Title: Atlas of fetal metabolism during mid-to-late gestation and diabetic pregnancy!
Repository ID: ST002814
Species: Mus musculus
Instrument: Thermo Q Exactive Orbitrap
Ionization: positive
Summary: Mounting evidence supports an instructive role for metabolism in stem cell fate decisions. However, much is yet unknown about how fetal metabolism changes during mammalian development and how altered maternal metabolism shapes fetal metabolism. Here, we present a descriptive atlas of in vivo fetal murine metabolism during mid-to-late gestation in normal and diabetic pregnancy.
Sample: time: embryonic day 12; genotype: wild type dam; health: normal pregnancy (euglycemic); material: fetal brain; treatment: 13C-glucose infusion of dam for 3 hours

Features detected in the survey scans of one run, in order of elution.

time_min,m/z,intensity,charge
7.70,294.0930,1.3e5,-
7.70,331.0671,1.0e5,-
7.70,214.0980,9.6e4,-
7.70,266.1218,9.5e4,-
7.70,220.0802,8.8e4,-
7.70,160.1074,6.8e4,-
7.70,104.0616,6.7e4,-
7.75,146.1168,1.8e5,-
7.75,513.1364,1.2e5,-
7.75,309.1274,8.3e4,-
7.75,104.0816,8.0e4,-
7.75,194.1167,7.8e4,-
7.80,175.0705,2.2e5,-
7.80,148.0530,1.7e5,-
7.80,421.1091,1.1e5,-
7.80,629.2488,1.1e5,-
7.80,471.1381,9.7e4,-
7.80,367.1847,8.8e4,-
7.80,360.1480,7.3e4,-
7.80,149.0436,6.9e4,-
7.80,71.0721,6.9e4,-
7.85,149.0568,1.6e5,-
7.85,339.1059,1.5e5,-
7.85,198.0516,1.3e5,-
7.85,150.0467,1.0e5,-
7.85,148.0118,9.5e4,-
7.85,104.0829,9.1e4,-
7.85,98.9817,8.2e4,-
7.85,148.0476,7.9e4,-
7.85,377.1482,5.7e4,-
7.90,86.0958,1.7e5,-
7.90,104.1060,7.8e4,-
7.90,103.0582,7.1e4,-
7.90,119.0893,6.0e4,-
7.90,85.0479,5.7e4,-
7.95,148.0538,2.4e5,-
7.95,91.7834,1.3e5,-
7.95,71.0726,1.2e5,-
7.95,469.6581,8.9e4,-
7.95,283.2808,8.0e4,-
7.95,287.1353,5.8e4,-
7.95,125.0706,4.8e4,-
7.95,83.0605,3.6e4,-
8.00,353.1065,1.6e5,-
8.00,367.2074,1.5e5,-
8.00,378.1217,1.5e5,-
8.00,336.1384,1.4e5,-
8.00,572.1833,1.2e5,-
8.00,175.1074,1.1e5,-
8.00,80.9731,9.5e4,-
8.00,148.1076,7.7e4,-
8.10,582.2082,1.8e5,-
8.10,297.5866,1.5e5,-
8.10,359.1664,1.5e5,-
8.10,88.0394,1.2e5,-
8.10,351.1079,1.2e5,-
8.10,102.1277,6.4e4,-
8.10,98.0600,4.0e4,-
8.15,137.0541,2.2e5,-
8.15,381.1010,1.8e5,-
8.15,116.0340,1.3e5,-
8.15,402.1527,1.0e5,-
8.15,191.1632,6.2e4,-
8.15,339.0913,5.5e4,-
8.20,246.0782,1.5e5,-
8.20,378.0669,1.3e5,-
8.20,373.1618,1.2e5,-
8.20,198.0361,1.0e5,-
8.20,263.0532,1.0e5,-
8.20,301.1253,8.9e4,-
8.20,404.1591,7.5e4,-
8.20,403.1553,5.8e4,-
8.20,330.0714,4.8e4,-
8.20,238.0910,4.5e4,-
8.20,164.0908,4.1e4,-
8.20,89.0427,2.7e4,-
8.26,302.0619,9.5e4,-
8.26,195.0022,8.8e4,-
8.26,245.0599,7.4e4,-
8.26,560.0762,6.4e4,-
8.26,306.0568,5.9e4,-
8.26,112.0867,5.3e4,-
8.26,250.0917,4.8e4,-
8.26,308.0629,4.0e4,-
8.26,349.1157,3.9e4,-
8.26,129.0654,1.7e4,-
8.31,176.0302,1.3e5,-
8.31,282.1169,1.1e5,-
8.31,190.0468,1.0e5,-
8.31,263.0483,8.3e4,-
8.31,360.1480,7.9e4,-
8.31,164.0547,6.4e4,-
8.31,306.0739,5.9e4,-
8.31,373.1095,5.3e4,-
8.31,161.0913,3.7e4,-
8.31,264.0531,3.7e4,-
8.31,166.1066,3.2e4,-
8.31,306.0914,2.8e4,-
8.36,205.0809,1.8e5,-
8.36,356.0850,1.6e5,1
8.36,431.0704,1.6e5,-
8.36,264.0461,1.1e5,-
8.36,606.1417,9.1e4,-
8.36,159.1119,8.6e4,-
8.36,340.0260,6.0e4,-
8.36,310.1113,4.9e4,-
8.36,359.0944,4.9e4,-
8.36,442.1826,3.6e4,-
8.36,642.1056,3.1e4,-
8.36,345.0788,2.4e4,-
8.36,160.1327,2.1e4,-
8.36,414.1608,2.1e4,-
8.41,445.0585,2.2e5,1
8.41,384.0543,1.3e5,-
8.41,212.0206,7.8e4,-
8.41,172.0711,7.5e4,-
8.41,455.0735,5.2e4,-
8.41,212.0652,4.8e4,-
8.41,867.1270,4.3e4,-
8.41,300.0365,4.3e4,-
8.41,630.0680,3.5e4,-
8.41,841.1006,3.3e4,-
8.41,299.3039,2.5e4,-
8.47,212.0737,2.3e5,-
8.47,212.0834,2.0e5,-
8.47,325.0413,1.9e5,1
8.47,845.1463,1.9e5,1
8.47,184.1405,1.2e5,-
8.47,656.0940,1.2e5,-
8.47,211.9603,1.2e5,-
8.47,212.1040,1.2e5,-
8.47,212.0294,1.1e5,-
8.47,195.0156,1.1e5,-
8.47,216.0132,1.1e5,-
8.47,184.0398,9.0e4,-
8.47,260.0517,7.4e4,-
8.47,519.1241,6.9e4,-
8.47,212.0555,6.3e4,-
8.47,212.0004,4.7e4,-
8.47,342.0678,4.2e4,-
8.47,138.0543,4.0e4,-
8.47,317.0632,3.8e4,-
8.47,70.4563,3.4e4,-
8.47,255.0631,3.1e4,-
8.47,536.0762,3.1e4,-
8.47,204.1221,2.9e4,-
8.47,630.1283,2.8e4,-
8.47,192.0489,2.5e4,-
8.47,318.0473,2.3e4,-
8.47,211.7959,1.7e4,-
8.52,315.1046,1.4e5,-
8.52,168.0283,1.3e5,-
8.52,483.0432,1.1e5,-
8.52,614.1061,9.5e4,1
8.52,615.1511,9.0e4,1
8.52,613.1024,5.9e4,-
8.52,382.1465,5.4e4,-
8.52,367.1109,4.5e4,-
8.52,248.0749,4.1e4,-
8.52,122.9943,4.0e4,-
8.52,676.0674,3.1e4,-
8.52,180.0859,3.0e4,-
8.52,402.0999,3.0e4,-
8.52,123.9784,2.7e4,-
8.52,141.1128,2.5e4,-
8.52,168.0648,1.9e4,-
8.52,347.1651,1.7e4,-
8.52,370.2319,1.2e4,-
8.57,639.0692,2.2e5,1
8.57,212.0527,1.5e5,-
8.57,775.1298,7.6e4,-
8.57,230.1389,7.4e4,-
8.57,146.0263,7.1e4,-
8.57,257.0407,5.5e4,-
8.57,491.0299,5.1e4,-
8.57,422.0337,3.9e4,-
8.57,249.9976,3.4e4,-
8.57,432.0477,3.0e4,-
8.57,631.1323,2.8e4,-
8.57,83.0606,2.3e4,-
8.57,247.0468,1.9e4,-
8.57,282.2201,1.6e4,-
8.57,343.1215,1.5e4,-
8.62,190.1065,2.1e5,-
8.62,235.0913,1.7e5,-
8.62,375.0420,9.7e4,-
8.62,749.1037,8.3e4,1
8.62,431.0446,5.1e4,-
8.62,780.0877,3.9e4,-
8.62,960.1387,3.8e4,-
8.62,413.0265,3.6e4,-
8.62,382.1323,3.4e4,-
8.62,519.1761,3.1e4,-
8.62,332.1836,2.3e4,-
8.62,115.0693,1.8e4,-
8.62,422.2221,1.6e4,-
8.62,394.1866,1.4e4,-
8.62,186.1117,1.2e4,-
8.62,185.1164,1.1e4,-
8.68,262.1019,1.5e5,1
8.68,569.0528,1.1e5,1
8.68,142.0087,8.5e4,-
8.68,184.0954,7.4e4,-
8.68,241.0475,6.8e4,-
8.68,156.0560,5.8e4,-
8.68,142.0305,5.4e4,-
8.68,143.0229,4.7e4,-
8.68,890.1222,3.5e4,-
8.68,142.0707,3.4e4,-
8.68,156.1279,2.5e4,-
8.68,157.0964,2.1e4,-
8.68,272.0861,1.9e4,-
8.68,212.3404,1.8e4,-
8.73,635.0970,1.3e5,-
8.73,157.0733,8.0e4,-
8.73,319.1594,6.0e4,-
8.73,710.0713,6.0e4,-
8.73,156.0979,5.6e4,-
8.73,156.0692,5.1e4,-
8.73,309.1640,4.4e4,-
8.73,385.0568,2.6e4,-
8.73,469.1031,2.4e4,-
8.73,365.2049,2.1e4,-
8.73,312.1300,1.9e4,-
8.73,204.1333,1.8e4,-
8.73,183.1009,1.3e4,-
8.78,110.0711,2.3e5,-
8.78,446.0443,1.3e5,-
8.78,220.0025,1.1e5,-
8.78,264.0383,9.6e4,-
8.78,250.0495,9.1e4,-
8.78,142.0435,8.4e4,-
8.78,706.0991,7.5e4,-
8.78,343.0104,7.4e4,-
8.78,142.0064,7.3e4,-
8.78,142.0316,7.3e4,-
8.78,367.1627,6.1e4,-
8.78,466.0184,5.9e4,-
8.78,141.9805,5.3e4,-
8.78,146.1645,4.7e4,-
8.78,327.0067,4.6e4,-
8.78,587.0639,4.5e4,-
8.78,494.1305,4.1e4,-
8.78,304.1597,2.9e4,-
8.78,246.0478,2.9e4,-
8.78,205.0214,2.6e4,-
8.78,375.0941,2.3e4,-
8.78,171.0870,2.3e4,-
8.78,431.0887,2.0e4,-
8.78,142.0146,1.9e4,-
8.78,142.0377,1.8e4,-
8.78,142.0486,1.7e4,-
8.78,129.0654,1.4e4,-
8.78,335.1019,1.4e4,-
8.78,141.0904,1.2e4,-
8.83,268.1012,1.8e5,1
8.83,221.0758,6.0e4,-
8.83,232.1392,5.4e4,-
8.83,349.0525,5.2e4,-
8.83,223.0736,5.1e4,-
8.83,382.1982,3.7e4,-
8.83,185.9893,3.2e4,-
8.83,262.1379,2.1e4,-
8.83,142.0349,1.7e4,-
8.89,188.1749,2.0e5,-
8.89,179.9813,3.3e4,-
8.89,248.0861,3.3e4,-
8.89,136.0963,2.0e4,-
8.89,290.2672,1.5e4,-
8.89,190.1816,1.2e4,-
8.94,335.0718,1.2e5,-
8.94,144.9815,8.6e4,-
8.94,205.0340,5.6e4,-
8.94,422.9762,4.0e4,-
8.94,283.9655,2.8e4,-
8.94,476.0907,2.2e4,-
8.94,156.0893,1.2e4,-
8.99,205.0810,8.6e4,-
8.99,186.1592,7.8e4,-
8.99,338.0842,5.3e4,-
8.99,299.9683,5.0e4,-
8.99,233.1119,5.0e4,-
8.99,402.0540,4.7e4,1
8.99,184.0895,4.7e4,-
8.99,618.1962,4.4e4,-
8.99,457.9236,4.1e4,-
8.99,88.1122,4.1e4,-
8.99,389.1291,3.8e4,-
8.99,261.9838,3.3e4,-
8.99,401.9160,2.4e4,-
8.99,243.1360,1.8e4,-
8.99,166.0856,1.3e4,-
8.99,120.9658,1.2e4,-
8.99,238.0909,9.5e3,-
9.04,324.0572,1.7e5,1
9.04,120.0652,1.7e5,-
9.04,588.0834,9.1e4,-
9.04,617.9456,5.7e4,-
9.04,212.1106,4.3e4,-
9.04,379.9340,4.0e4,-
9.04,492.0055,3.6e4,-
9.04,193.1327,2.4e4,-
9.04,459.8994,2.3e4,-
9.04,190.1176,1.7e4,-
9.04,359.9601,1.6e4,-
9.04,89.0711,1.5e4,-
9.04,284.1323,1.5e4,-
9.04,104.0820,1.3e4,-
9.04,308.1076,1.1e4,-
9.10,383.1137,1.5e5,1
9.10,219.0254,7.8e4,-
9.10,414.8818,5.7e4,-
9.10,618.0707,5.6e4,-
9.10,228.1220,5.2e4,-
9.10,469.0470,4.9e4,-
9.10,279.0460,4.4e4,-
9.10,310.0951,4.2e4,-
9.10,256.9264,4.2e4,-
9.10,215.1014,4.0e4,-
9.10,706.2221,3.3e4,-
9.10,122.0808,3.3e4,-
9.10,333.0845,3.0e4,-
9.10,545.0415,2.9e4,-
9.10,450.0751,2.8e4,-
9.10,112.0504,2.7e4,-
9.10,346.0389,2.6e4,-
9.10,562.1515,2.6e4,-
9.10,168.0682,2.5e4,-
9.10,353.9185,2.4e4,-
9.10,398.9917,2.2e4,-
9.10,249.0451,2.0e4,-
9.10,284.0820,1.9e4,-
9.10,304.0580,1.8e4,-
9.10,416.8578,1.7e4,-
9.10,760.5802,1.2e4,-
9.10,219.0462,1.2e4,-
9.16,194.1167,1.2e5,-
9.16,198.0752,1.1e5,1
9.16,243.0251,9.1e4,1
9.16,283.0173,7.9e4,1
9.16,278.0620,7.9e4,1
9.16,227.2217,5.7e4,-
9.16,617.8199,4.6e4,2
9.16,184.0967,4.5e4,-
9.16,195.0870,4.4e4,-
9.16,152.0699,3.4e4,-
9.16,278.9083,3.2e4,-
9.16,332.0518,3.2e4,-
9.16,336.8923,3.2e4,-
9.16,358.8739,3.1e4,-
9.16,706.3661,3.1e4,-
9.16,132.1014,2.8e4,-
9.16,288.0310,2.7e4,-
9.16,143.0809,2.2e4,-
9.16,184.1070,2.2e4,-
9.16,436.8633,2.1e4,-
9.16,289.0373,2.0e4,-
9.16,281.0721,2.0e4,-
9.16,496.9683,2.0e4,-
9.16,246.0353,1.9e4,-
9.16,104.0590,1.5e4,-
9.16,212.3403,1.5e4,-
9.16,304.0305,1.4e4,-
9.16,512.9458,1.4e4,-
9.16,283.0760,1.3e4,-
9.16,192.0494,1.1e4,-
9.16,301.0150,1.1e4,-
9.16,124.0408,8.6e3,-
9.21,261.0356,1.5e5,1
9.21,212.0621,1.4e5,-
9.21,282.0990,7.3e4,-
9.21,247.1021,4.6e4,-
9.21,204.0606,4.5e4,-
9.21,176.9607,3.8e4,-
9.21,267.0555,3.4e4,-
9.21,310.1111,3.3e4,-
9.21,261.1191,3.3e4,-
9.21,380.1099,2.6e4,-
9.21,266.0488,2.6e4,-
9.21,279.6845,2.2e4,-
9.21,705.9357,2.2e4,-
9.21,338.9000,2.1e4,-
9.21,198.9424,2.0e4,-
9.21,617.6944,1.9e4,-
9.21,218.1235,1.5e4,-
9.21,286.0273,1.5e4,-
9.21,430.8592,1.2e4,-
9.21,380.8557,1.1e4,-
9.26,171.0045,1.1e5,-
9.26,273.0353,6.9e4,-
9.26,500.0204,5.4e4,1
9.26,240.9238,5.3e4,-
9.26,188.0309,4.3e4,-
9.26,408.1046,3.7e4,-
9.26,192.9864,3.5e4,-
9.26,313.0275,3.5e4,-
9.26,174.0146,3.4e4,-
9.26,347.1653,2.8e4,-
9.26,219.0043,2.1e4,-
9.26,330.0716,1.7e4,-
